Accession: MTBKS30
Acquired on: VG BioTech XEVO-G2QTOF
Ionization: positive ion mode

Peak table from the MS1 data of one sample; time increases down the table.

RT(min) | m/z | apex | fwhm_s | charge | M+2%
10.93 | 397.233 | 1.7e2 | 8 | - | -
10.93 | 235.209 | 1.5e2 | 7 | - | -
10.93 | 702.546 | 1.4e2 | 15 | - | -
10.94 | 347.237 | 4.4e2 | 3 | - | -
10.94 | 631.398 | 4.1e2 | 16 | - | -
10.94 | 482.412 | 4.0e2 | 5 | - | -
10.94 | 249.258 | 3.9e2 | 9 | - | -
10.94 | 233.157 | 3.9e2 | 11 | - | -
10.94 | 297.240 | 3.9e2 | 11 | - | -
10.94 | 399.250 | 3.9e2 | 12 | - | -
10.94 | 570.458 | 3.8e2 | 7 | - | -
10.94 | 662.424 | 3.8e2 | 7 | 1 | -
10.94 | 395.258 | 3.3e2 | 10 | - | -
10.94 | 573.398 | 3.1e2 | 3 | - | -
10.94 | 384.256 | 2.9e2 | 7 | - | -
10.94 | 671.377 | 2.8e2 | 9 | - | -
10.94 | 300.208 | 2.7e2 | 8 | - | -
10.94 | 649.401 | 2.6e2 | 10 | - | -
10.94 | 195.121 | 2.3e2 | 7 | - | -
10.94 | 665.403 | 2.2e2 | 6 | - | -
10.94 | 263.165 | 2.1e2 | 11 | - | -
10.94 | 434.275 | 1.7e2 | 9 | - | -
10.94 | 409.269 | 1.5e2 | 7 | - | -
10.94 | 378.334 | 1.4e2 | 12 | - | -
10.96 | 597.392 | 4.3e2 | 9 | - | -
10.96 | 591.385 | 3.6e2 | 11 | - | -
10.96 | 235.136 | 3.4e2 | 9 | - | -
10.96 | 438.384 | 3.2e2 | 12 | - | -
10.96 | 125.059 | 2.8e2 | 11 | - | -
10.96 | 197.117 | 2.6e2 | 8 | - | -
10.96 | 285.274 | 2.3e2 | 8 | - | -
10.96 | 433.276 | 2.2e2 | 8 | - | -
10.96 | 791.519 | 1.8e2 | 15 | - | -
10.96 | 250.155 | 1.8e2 | 8 | - | -
10.96 | 225.150 | 1.7e2 | 4 | - | -
10.96 | 723.451 | 1.7e2 | 12 | - | -
10.96 | 767.484 | 1.4e2 | 17 | - | -
10.96 | 855.546 | 1.3e2 | 14 | - | -
10.96 | 271.205 | 1.3e2 | 7 | - | -
10.96 | 927.234 | 1.3e2 | 10 | - | -
10.98 | 451.275 | 3.3e2 | 11 | - | -
10.98 | 415.244 | 2.9e2 | 9 | - | -
10.98 | 466.401 | 2.8e2 | 8 | - | -
10.98 | 417.286 | 2.7e2 | 8 | - | -
10.98 | 671.360 | 2.0e2 | 11 | - | -
10.98 | 241.214 | 2.0e2 | 12 | - | -
10.98 | 251.188 | 2.0e2 | 12 | - | -
10.98 | 207.137 | 1.9e2 | 9 | - | -
10.98 | 100.076 | 1.7e2 | 14 | - | -
10.98 | 373.260 | 1.6e2 | 11 | - | -
10.98 | 136.060 | 1.5e2 | 14 | - | -
10.98 | 237.223 | 1.3e2 | 15 | - | -
11.00 | 333.299 | 3.8e2 | 11 | - | -
11.00 | 607.296 | 3.7e2 | 6 | - | -
11.00 | 632.407 | 3.1e2 | 12 | - | -
11.00 | 342.219 | 2.6e2 | 10 | - | -
11.00 | 398.243 | 2.5e2 | 13 | - | -
11.00 | 397.241 | 2.3e2 | 8 | - | -
11.00 | 333.200 | 2.1e2 | 7 | - | -
11.00 | 303.197 | 1.3e2 | 10 | - | -
11.04 | 693.182 | 4.1e2 | 4 | - | -
11.04 | 289.179 | 3.9e2 | 15 | - | -
11.04 | 710.209 | 3.5e2 | 5 | - | -
11.04 | 341.222 | 2.5e2 | 9 | - | -
11.04 | 375.214 | 2.4e2 | 8 | - | -
11.04 | 323.184 | 2.4e2 | 16 | - | -
11.04 | 658.501 | 2.0e2 | 12 | - | -
11.04 | 293.215 | 2.0e2 | 8 | - | -
11.04 | 142.097 | 2.0e2 | 11 | - | -
11.04 | 290.184 | 1.4e2 | 8 | - | -
11.05 | 130.157 | 3.4e2 | 15 | - | -
11.05 | 245.112 | 2.6e2 | 11 | - | -
11.05 | 392.285 | 1.7e2 | 10 | - | -
11.05 | 114.090 | 1.3e2 | 16 | - | -
11.07 | 335.194 | 3.7e2 | 3 | - | -
11.07 | 443.240 | 2.8e2 | 7 | - | -
11.07 | 136.024 | 2.8e2 | 5 | - | -
11.07 | 391.286 | 2.5e2 | 9 | - | -
11.07 | 275.123 | 1.5e2 | 14 | - | -
11.07 | 332.198 | 1.5e2 | 9 | - | -
11.08 | 377.193 | 3.4e2 | 7 | - | -
11.08 | 86.080 | 1.8e2 | 3 | - | -
11.08 | 284.263 | 1.8e2 | 8 | - | -
11.08 | 591.400 | 1.8e2 | 11 | - | -
11.08 | 503.318 | 1.7e2 | 8 | - | -
11.08 | 447.300 | 1.6e2 | 11 | - | -
11.10 | 170.099 | 2.1e2 | 8 | - | -
11.10 | 184.985 | 1.7e2 | 19 | - | -
11.12 | 235.181 | 3.2e2 | 21 | - | -
11.12 | 236.140 | 2.3e2 | 12 | - | -
11.12 | 187.126 | 2.3e2 | 24 | - | -
11.12 | 102.090 | 1.5e2 | 14 | - | -
11.14 | 661.218 | 2.9e2 | 5 | - | -
11.14 | 354.396 | 1.9e2 | 8 | - | -
11.14 | 611.353 | 1.5e2 | 21 | - | -
11.17 | 637.255 | 4.2e2 | 8 | - | -
11.17 | 583.438 | 3.0e2 | 10 | - | -
11.17 | 295.227 | 1.9e2 | 9 | - | -
11.17 | 282.216 | 1.8e2 | 14 | - | -
11.17 | 737.477 | 1.6e2 | 11 | - | -
11.18 | 801.466 | 3.9e2 | 11 | - | -
11.18 | 354.411 | 3.9e2 | 13 | - | -
11.18 | 142.099 | 2.2e2 | 21 | - | -
11.18 | 313.274 | 1.4e2 | 9 | - | -
11.20 | 605.395 | 2.6e2 | 9 | - | -
11.20 | 151.094 | 2.3e2 | 17 | - | -
11.22 | 561.377 | 2.3e2 | 9 | - | -
11.22 | 182.187 | 2.0e2 | 13 | - | -
11.22 | 616.425 | 1.8e2 | 7 | - | -
11.22 | 102.072 | 1.8e2 | 12 | - | -
11.22 | 240.270 | 1.6e2 | 5 | - | -
11.22 | 693.467 | 1.4e2 | 10 | - | -
11.23 | 473.330 | 3.2e2 | 7 | - | -
11.23 | 240.161 | 2.8e2 | 12 | - | -
11.23 | 371.253 | 1.6e2 | 5 | - | -
11.23 | 182.191 | 1.6e2 | 25 | - | -
11.23 | 347.186 | 1.5e2 | 9 | - | -
11.23 | 367.189 | 1.4e2 | 5 | - | -
11.25 | 480.287 | 4.2e2 | 11 | - | -
11.25 | 163.111 | 3.0e2 | 7 | - | -
11.25 | 616.403 | 3.0e2 | 8 | - | -
11.25 | 111.021 | 2.9e2 | 13 | - | -
11.25 | 251.187 | 2.4e2 | 12 | - | -
11.25 | 316.206 | 2.1e2 | 4 | - | -
11.25 | 780.525 | 1.9e2 | 6 | - | -
11.25 | 407.259 | 1.5e2 | 10 | - | -
11.25 | 517.342 | 1.4e2 | 10 | - | -
11.25 | 391.341 | 1.4e2 | 7 | - | -
11.25 | 225.167 | 1.3e2 | 8 | - | -
11.26 | 270.275 | 3.2e2 | 9 | - | -
11.26 | 802.477 | 2.1e2 | 7 | - | -
11.26 | 391.294 | 1.5e2 | 17 | - | -
11.29 | 236.142 | 3.3e2 | 7 | - | -
11.30 | 335.203 | 3.6e2 | 10 | - | -
11.30 | 615.413 | 3.5e2 | 13 | - | -
11.30 | 365.164 | 3.0e2 | 7 | - | -
11.30 | 279.095 | 2.1e2 | 31 | - | -
11.30 | 231.102 | 1.9e2 | 12 | - | -
11.30 | 507.216 | 1.5e2 | 14 | - | -
11.30 | 103.955 | 1.4e2 | 21 | - | -
11.30 | 295.130 | 1.3e2 | 8 | - | -
11.32 | 828.486 | 4.1e2 | 3 | - | -
11.32 | 124.089 | 2.6e2 | 14 | - | -
11.32 | 451.278 | 2.3e2 | 11 | - | -
11.32 | 829.465 | 2.2e2 | 4 | - | -
11.32 | 803.464 | 1.8e2 | 11 | - | -
11.32 | 237.149 | 1.7e2 | 7 | - | -
11.33 | 315.195 | 4.2e2 | 9 | - | -
11.33 | 254.154 | 3.0e2 | 23 | - | -
11.33 | 391.281 | 2.3e2 | 4 | - | -
11.33 | 316.199 | 2.2e2 | 4 | - | -
11.33 | 677.421 | 1.8e2 | 6 | - | -
11.33 | 237.144 | 1.4e2 | 6 | - | -
11.35 | 367.182 | 3.9e2 | 7 | - | -
11.35 | 128.106 | 3.5e2 | 35 | - | -
11.35 | 365.171 | 3.0e2 | 27 | - | -
11.35 | 399.182 | 2.8e2 | 4 | - | -
11.35 | 236.147 | 2.4e2 | 5 | - | -
11.35 | 353.211 | 2.3e2 | 5 | - | -
11.35 | 279.232 | 2.2e2 | 6 | - | -
11.35 | 202.178 | 1.9e2 | 8 | - | -
11.35 | 221.156 | 1.4e2 | 4 | - | -
11.35 | 343.226 | 1.4e2 | 7 | - | -
11.36 | 235.132 | 3.4e2 | 5 | - | -
11.36 | 363.156 | 2.2e2 | 5 | - | -
11.36 | 170.098 | 2.0e2 | 19 | - | -
11.36 | 409.160 | 1.8e2 | 4 | - | -
11.36 | 645.423 | 1.6e2 | 3 | - | -
11.37 | 827.493 | 3.0e2 | 5 | - | -
11.37 | 381.235 | 2.3e2 | 11 | - | -
11.37 | 289.182 | 2.3e2 | 4 | - | -
11.37 | 382.251 | 1.9e2 | 3 | - | -
11.38 | 171.147 | 4.5e2 | 16 | - | -
11.38 | 289.143 | 3.9e2 | 20 | - | -
11.38 | 381.168 | 3.0e2 | 12 | - | -
11.38 | 236.964 | 3.0e2 | 14 | - | -
11.38 | 236.139 | 2.2e2 | 8 | - | -
11.38 | 187.129 | 1.8e2 | 9 | - | -
11.38 | 503.339 | 1.6e2 | 8 | - | -
11.38 | 385.199 | 1.5e2 | 8 | - | -
11.39 | 128.109 | 3.0e2 | 13 | - | -
11.40 | 623.301 | 2.9e2 | 10 | - | -
11.40 | 347.189 | 1.5e2 | 7 | - | -
11.44 | 829.479 | 1.7e2 | 6 | - | -
11.44 | 254.149 | 1.6e2 | 12 | - | -
11.46 | 805.488 | 2.9e2 | 4 | - | -
11.46 | 631.117 | 2.7e2 | 6 | - | -
11.46 | 102.074 | 2.1e2 | 7 | - | -
11.46 | 231.099 | 1.9e2 | 7 | - | -
11.46 | 321.135 | 1.4e2 | 9 | - | -
11.47 | 240.159 | 1.8e2 | 14 | - | -
11.50 | 534.316 | 3.7e2 | 6 | - | -
11.50 | 242.282 | 3.0e2 | 10 | - | -
11.50 | 233.077 | 2.5e2 | 12 | - | -
11.50 | 347.178 | 1.7e2 | 14 | - | -
11.50 | 351.199 | 1.6e2 | 12 | - | -
11.51 | 985.651 | 3.5e2 | 9 | - | -
11.51 | 600.355 | 2.6e2 | 8 | - | -
11.51 | 771.449 | 2.0e2 | 9 | - | -
11.51 | 139.915 | 2.0e2 | 3 | - | -
